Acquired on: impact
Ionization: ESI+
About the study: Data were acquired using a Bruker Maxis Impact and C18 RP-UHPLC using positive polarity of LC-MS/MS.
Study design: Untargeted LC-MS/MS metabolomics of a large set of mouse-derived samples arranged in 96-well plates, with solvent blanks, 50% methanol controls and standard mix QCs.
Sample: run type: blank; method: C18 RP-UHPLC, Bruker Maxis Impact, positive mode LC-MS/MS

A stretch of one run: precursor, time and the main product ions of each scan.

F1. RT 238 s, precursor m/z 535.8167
133.0818 | 10000

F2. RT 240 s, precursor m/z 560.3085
133.0841 | 378; 144.0752 | 151; 166.0895 | 113; 177.1107 | 196
557.3020 | 994; 557.8004 | 337; 558.3019 | 212; 558.7997 | 129
560.3091 | 10000

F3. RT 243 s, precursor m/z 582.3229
89.0617 | 307; 133.0862 | 356; 177.1105 | 239; 558.0222 | 435
579.3169 | 798; 579.8144 | 552; 580.3214 | 359; 582.3218 | 10000

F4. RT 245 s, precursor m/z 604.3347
89.0586 | 315; 133.0798 | 369; 144.0796 | 261; 166.0907 | 207
601.3241 | 1080; 601.8268 | 447; 602.3232 | 221; 604.3364 | 10000

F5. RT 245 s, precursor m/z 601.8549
133.0849 | 10000; 144.0737 | 8604; 177.1109 | 6802; 600.3111 | 3677

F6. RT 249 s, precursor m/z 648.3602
89.0578 | 794; 133.0829 | 815; 177.1103 | 522; 622.0461 | 439
645.3577 | 439; 646.3697 | 674; 648.3627 | 10000

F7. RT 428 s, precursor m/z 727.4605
727.4615 | 10000

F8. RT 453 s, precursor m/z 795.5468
793.5048 | 146; 795.5474 | 10000

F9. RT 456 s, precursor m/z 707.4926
425.2133 | 51; 425.2859 | 614; 426.2900 | 245; 705.4394 | 62
707.4926 | 10000

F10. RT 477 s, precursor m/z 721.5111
721.5093 | 10000

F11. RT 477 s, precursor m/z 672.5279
89.0593 | 4868; 133.0843 | 10000; 177.1097 | 3813; 459.2776 | 5571
460.2734 | 1021; 622.0329 | 2114; 672.5214 | 1615

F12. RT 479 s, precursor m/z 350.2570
95.0841 | 1136; 109.1016 | 527; 112.0263 | 3340; 112.9903 | 1035
121.0290 | 717; 131.0001 | 4990; 149.0112 | 5469; 167.0220 | 2568
223.0448 | 1927; 231.1439 | 1433; 295.1911 | 3306; 296.1924 | 737
313.2024 | 6797; 313.2749 | 798; 314.2025 | 1825; 315.2055 | 609
331.2157 | 10000; 332.2195 | 2251
